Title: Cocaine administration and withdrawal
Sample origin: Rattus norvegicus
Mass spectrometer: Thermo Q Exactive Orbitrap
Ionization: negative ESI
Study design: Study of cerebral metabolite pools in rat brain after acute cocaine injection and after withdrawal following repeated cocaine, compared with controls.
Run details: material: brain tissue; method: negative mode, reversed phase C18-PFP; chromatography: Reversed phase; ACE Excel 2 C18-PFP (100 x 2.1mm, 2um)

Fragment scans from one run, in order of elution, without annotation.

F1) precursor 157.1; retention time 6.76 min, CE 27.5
<peaks>
<72.9, 1>
<82.9, 1>
<100.9, 1>
<111.0, 2>
<113.0, 5>
<121.0, 1>
<129.0, 1>
<139.1, 6>
<141.7, 1>
<157.1, 100>
</peaks>

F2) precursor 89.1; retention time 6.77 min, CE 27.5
<peaks>
<71.0, 1>
<88.9, 100>
</peaks>

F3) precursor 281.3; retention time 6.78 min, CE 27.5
<peaks>
<236.8, 38>
<237.6, 41>
<255.1, 24>
<258.2, 64>
<259.0, 45>
<263.1, 57>
<266.3, 36>
<271.3, 54>
<272.1, 100>
<273.0, 57>
</peaks>

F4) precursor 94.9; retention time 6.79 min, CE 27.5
<peaks>
<94.1, 10>
<94.9, 100>
</peaks>

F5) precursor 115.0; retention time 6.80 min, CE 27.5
<peaks>
<71.0, 1>
<96.9, 2>
<114.9, 100>
</peaks>

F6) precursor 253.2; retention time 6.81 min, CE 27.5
<peaks>
<191.0, 4>
<210.2, 7>
<230.0, 4>
<230.9, 11>
<234.0, 19>
<235.0, 100>
<235.9, 8>
<243.7, 11>
<244.7, 14>
<253.0, 14>
</peaks>

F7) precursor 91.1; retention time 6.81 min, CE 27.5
<peaks>
<59.0, 5>
<70.9, 9>
<88.9, 3>
<90.9, 100>
</peaks>

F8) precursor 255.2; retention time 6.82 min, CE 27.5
<peaks>
<183.0, 8>
<211.1, 18>
<231.9, 17>
<233.2, 7>
<236.0, 27>
<236.9, 100>
<238.0, 6>
<241.9, 10>
<245.6, 37>
<255.2, 30>
</peaks>

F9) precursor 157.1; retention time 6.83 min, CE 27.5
<peaks>
<95.0, 1>
<100.5, 1>
<111.0, 3>
<112.2, 2>
<113.0, 7>
<113.9, 1>
<114.9, 1>
<129.1, 2>
<139.1, 7>
<157.2, 100>
</peaks>

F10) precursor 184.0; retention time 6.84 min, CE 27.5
<peaks>
<89.0, 48>
<112.8, 7>
<125.0, 6>
<139.0, 100>
<140.1, 25>
<140.9, 11>
<153.2, 12>
<155.2, 10>
<165.0, 47>
<165.9, 7>
</peaks>

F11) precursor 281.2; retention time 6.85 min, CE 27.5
<peaks>
<104.9, 4>
<167.3, 5>
<237.0, 25>
<252.8, 6>
<259.3, 11>
<262.0, 14>
<263.0, 27>
<263.8, 16>
<271.9, 100>
<273.0, 12>
</peaks>

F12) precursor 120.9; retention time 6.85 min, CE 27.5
<peaks>
<77.0, 2>
<93.0, 1>
<120.9, 100>
</peaks>

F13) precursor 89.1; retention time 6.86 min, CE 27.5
<peaks>
<87.9, 8>
<89.0, 100>
</peaks>

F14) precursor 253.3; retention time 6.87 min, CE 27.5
<peaks>
<209.0, 13>
<222.0, 5>
<229.9, 6>
<230.9, 11>
<231.6, 8>
<233.9, 21>
<235.0, 100>
<243.1, 20>
<244.2, 21>
<253.4, 26>
</peaks>

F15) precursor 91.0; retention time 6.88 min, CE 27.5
<peaks>
<58.9, 6>
<71.0, 8>
<88.9, 2>
<91.0, 100>
</peaks>

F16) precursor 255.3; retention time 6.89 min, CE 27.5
<peaks>
<175.0, 7>
<232.6, 10>
<233.7, 14>
<236.0, 23>
<237.0, 100>
<238.2, 13>
<245.4, 44>
<246.3, 7>
<253.7, 6>
<255.2, 53>
</peaks>

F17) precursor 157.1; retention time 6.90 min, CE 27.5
<peaks>
<97.8, 1>
<111.1, 1>
<113.0, 6>
<127.1, 1>
<128.0, 2>
<128.8, 1>
<130.0, 1>
<137.9, 1>
<138.9, 5>
<157.0, 100>
</peaks>

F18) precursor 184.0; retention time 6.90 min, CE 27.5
<peaks>
<88.9, 53>
<101.0, 8>
<109.1, 19>
<123.1, 15>
<124.9, 9>
<139.1, 100>
<140.1, 45>
<165.1, 80>
<166.5, 8>
<167.1, 14>
</peaks>

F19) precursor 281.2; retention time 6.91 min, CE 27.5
<peaks>
<182.0, 35>
<237.1, 36>
<239.0, 24>
<259.4, 34>
<263.3, 45>
<265.1, 37>
<267.4, 47>
<271.1, 89>
<271.7, 100>
<273.0, 87>
</peaks>

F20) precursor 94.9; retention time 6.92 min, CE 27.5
<peaks>
<93.9, 7>
<95.0, 100>
</peaks>

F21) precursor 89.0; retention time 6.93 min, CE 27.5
<peaks>
<88.0, 6>
<89.0, 100>
</peaks>

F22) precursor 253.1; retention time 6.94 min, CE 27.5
<peaks>
<210.2, 9>
<218.5, 9>
<230.1, 17>
<230.9, 13>
<233.9, 42>
<235.0, 100>
<236.0, 11>
<243.3, 33>
<244.1, 21>
<253.4, 12>
</peaks>

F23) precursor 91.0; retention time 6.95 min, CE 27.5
<peaks>
<59.0, 6>
<70.9, 6>
<89.0, 2>
<90.9, 100>
</peaks>

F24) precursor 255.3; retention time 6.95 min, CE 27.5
<peaks>
<211.1, 25>
<223.1, 24>
<227.1, 20>
<233.2, 20>
<236.0, 35>
<237.0, 100>
<245.3, 19>
<246.2, 50>
<246.8, 21>
<255.1, 56>
</peaks>

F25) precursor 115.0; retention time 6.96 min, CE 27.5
<peaks>
<58.9, 1>
<70.9, 3>
<97.0, 2>
<115.0, 100>
</peaks>

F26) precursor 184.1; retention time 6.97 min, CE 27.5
<peaks>
<89.0, 42>
<109.1, 12>
<126.5, 7>
<139.0, 100>
<140.0, 14>
<141.1, 11>
<165.0, 53>
<165.9, 11>
<167.1, 6>
<168.1, 8>
</peaks>

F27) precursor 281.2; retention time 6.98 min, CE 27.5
<peaks>
<237.0, 34>
<250.1, 23>
<258.7, 69>
<260.1, 16>
<261.3, 33>
<262.1, 48>
<263.0, 100>
<271.4, 73>
<272.3, 76>
<281.1, 18>
</peaks>

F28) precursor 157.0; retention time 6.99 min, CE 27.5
<peaks>
<70.9, 1>
<86.9, 1>
<100.9, 1>
<111.0, 1>
<113.0, 5>
<124.9, 1>
<127.0, 2>
<138.8, 6>
<140.1, 1>
<157.1, 100>
</peaks>

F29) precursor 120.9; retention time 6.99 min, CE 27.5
<peaks>
<77.0, 4>
<93.1, 1>
<121.0, 100>
</peaks>

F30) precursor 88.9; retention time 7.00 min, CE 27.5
<peaks>
<88.9, 100>
</peaks>

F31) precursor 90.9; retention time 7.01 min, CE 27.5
<peaks>
<59.0, 7>
<70.9, 8>
<74.9, 1>
<88.9, 3>
<91.0, 100>
</peaks>

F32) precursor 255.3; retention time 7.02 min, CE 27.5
<peaks>
<136.9, 12>
<210.9, 24>
<226.0, 21>
<232.8, 15>
<237.0, 100>
<238.3, 25>
<241.3, 22>
<245.8, 60>
<246.8, 15>
<255.3, 30>
</peaks>

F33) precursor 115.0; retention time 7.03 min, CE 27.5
<peaks>
<96.9, 3>
<115.0, 100>
</peaks>

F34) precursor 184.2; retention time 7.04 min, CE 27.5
<peaks>
<69.1, 20>
<89.1, 55>
<109.1, 16>
<112.8, 31>
<125.0, 14>
<139.1, 100>
<139.9, 25>
<141.1, 57>
<165.1, 92>
<167.1, 27>
</peaks>

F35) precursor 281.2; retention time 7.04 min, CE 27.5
<peaks>
<236.9, 11>
<239.4, 17>
<253.3, 15>
<258.5, 20>
<260.0, 17>
<262.5, 39>
<264.9, 22>
<268.6, 11>
<271.8, 58>
<272.7, 100>
</peaks>

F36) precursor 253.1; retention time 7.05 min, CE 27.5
<peaks>
<208.8, 30>
<225.0, 7>
<230.0, 21>
<231.1, 19>
<234.0, 42>
<235.0, 100>
<235.6, 17>
<243.2, 26>
<244.2, 39>
<253.1, 85>
</peaks>

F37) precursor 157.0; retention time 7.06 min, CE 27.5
<peaks>
<98.9, 1>
<100.8, 2>
<113.1, 8>
<114.0, 2>
<115.1, 1>
<128.0, 1>
<138.9, 7>
<157.0, 100>
</peaks>

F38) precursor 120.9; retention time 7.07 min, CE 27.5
<peaks>
<77.0, 6>
<120.9, 100>
</peaks>

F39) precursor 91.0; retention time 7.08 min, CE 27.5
<peaks>
<59.0, 8>
<71.0, 8>
<88.9, 2>
<91.0, 100>
</peaks>

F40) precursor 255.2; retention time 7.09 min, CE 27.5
<peaks>
<210.6, 15>
<233.4, 10>
<234.1, 32>
<235.9, 24>
<236.9, 100>
<238.0, 14>
<245.2, 15>
<246.0, 33>
<246.7, 26>
<255.2, 76>
</peaks>

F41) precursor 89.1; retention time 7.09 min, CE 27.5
<peaks>
<88.0, 10>
<88.9, 100>
</peaks>

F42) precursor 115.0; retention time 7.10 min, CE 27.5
<peaks>
<70.8, 2>
<97.0, 1>
<115.1, 100>
</peaks>

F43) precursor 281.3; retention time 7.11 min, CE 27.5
<peaks>
<206.2, 14>
<237.1, 48>
<253.1, 13>
<258.2, 42>
<258.9, 24>
<261.8, 12>
<263.2, 56>
<272.2, 48>
<273.0, 24>
<281.1, 100>
</peaks>

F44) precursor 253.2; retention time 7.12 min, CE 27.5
<peaks>
<208.9, 24>
<223.1, 11>
<231.3, 21>
<234.0, 15>
<234.9, 100>
<235.9, 8>
<243.4, 38>
<244.1, 30>
<245.1, 19>
<253.1, 35>
</peaks>

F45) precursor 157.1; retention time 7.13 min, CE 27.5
<peaks>
<101.0, 1>
<112.1, 2>
<113.1, 9>
<127.1, 1>
<129.2, 1>
<139.0, 6>
<157.0, 100>
</peaks>

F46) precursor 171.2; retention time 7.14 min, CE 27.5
<peaks>
<57.2, 2>
<125.1, 9>
<126.0, 3>
<126.9, 27>
<140.1, 2>
<150.0, 12>
<152.0, 7>
<153.0, 21>
<159.0, 3>
<171.1, 100>
</peaks>

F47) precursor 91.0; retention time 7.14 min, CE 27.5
<peaks>
<59.0, 5>
<70.9, 11>
<88.9, 2>
<91.0, 100>
</peaks>

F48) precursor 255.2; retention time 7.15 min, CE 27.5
<peaks>
<210.1, 16>
<211.2, 44>
<223.0, 16>
<232.7, 34>
<233.4, 36>
<236.0, 47>
<237.0, 84>
<245.2, 55>
<246.2, 60>
<255.2, 100>
</peaks>

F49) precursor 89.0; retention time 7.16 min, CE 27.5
<peaks>
<88.9, 100>
</peaks>

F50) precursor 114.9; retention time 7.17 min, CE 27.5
<peaks>
<70.9, 3>
<114.9, 100>
</peaks>

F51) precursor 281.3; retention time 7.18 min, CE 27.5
<peaks>
<209.2, 15>
<235.8, 20>
<258.9, 37>
<260.1, 53>
<262.3, 28>
<263.2, 100>
<269.0, 25>
<271.3, 18>
<272.1, 76>
<272.9, 23>
</peaks>

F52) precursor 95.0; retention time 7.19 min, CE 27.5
<peaks>
<76.9, 1>
<95.0, 100>
</peaks>

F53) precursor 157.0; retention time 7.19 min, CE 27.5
<peaks>
<95.1, 1>
<97.0, 1>
<101.0, 2>
<111.0, 3>
<112.1, 1>
<113.0, 11>
<117.1, 1>
<138.0, 1>
<139.2, 5>
<157.0, 100>
</peaks>

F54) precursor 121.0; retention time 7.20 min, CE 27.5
<peaks>
<77.0, 6>
<93.0, 1>
<121.0, 100>
</peaks>

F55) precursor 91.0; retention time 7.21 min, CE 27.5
<peaks>
<59.0, 7>
<71.0, 8>
<89.0, 4>
<90.9, 100>
</peaks>

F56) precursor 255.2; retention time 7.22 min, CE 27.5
<peaks>
<211.0, 44>
<232.2, 20>
<233.0, 15>
<234.0, 19>
<235.9, 34>
<236.9, 100>
<238.0, 29>
<245.3, 52>
<246.3, 17>
<255.0, 76>
</peaks>

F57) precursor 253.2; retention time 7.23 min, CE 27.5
<peaks>
<209.1, 63>
<230.2, 31>
<230.8, 18>
<232.0, 15>
<234.3, 100>
<235.1, 86>
<236.0, 18>
<243.2, 35>
<244.2, 28>
<253.2, 39>
</peaks>

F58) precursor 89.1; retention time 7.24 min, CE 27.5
<peaks>
<88.8, 100>
</peaks>

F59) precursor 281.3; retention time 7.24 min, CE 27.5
<peaks>
<219.0, 21>
<237.0, 58>
<254.8, 20>
<258.6, 34>
<259.5, 33>
<262.2, 36>
<263.0, 46>
<272.0, 100>
<272.8, 45>
<281.5, 54>
</peaks>

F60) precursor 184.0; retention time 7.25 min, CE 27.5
<peaks>
<68.9, 36>
<88.9, 38>
<131.9, 18>
<139.0, 100>
<140.0, 44>
<153.1, 21>
<155.3, 24>
<165.1, 78>
<166.1, 15>
<167.1, 29>
</peaks>
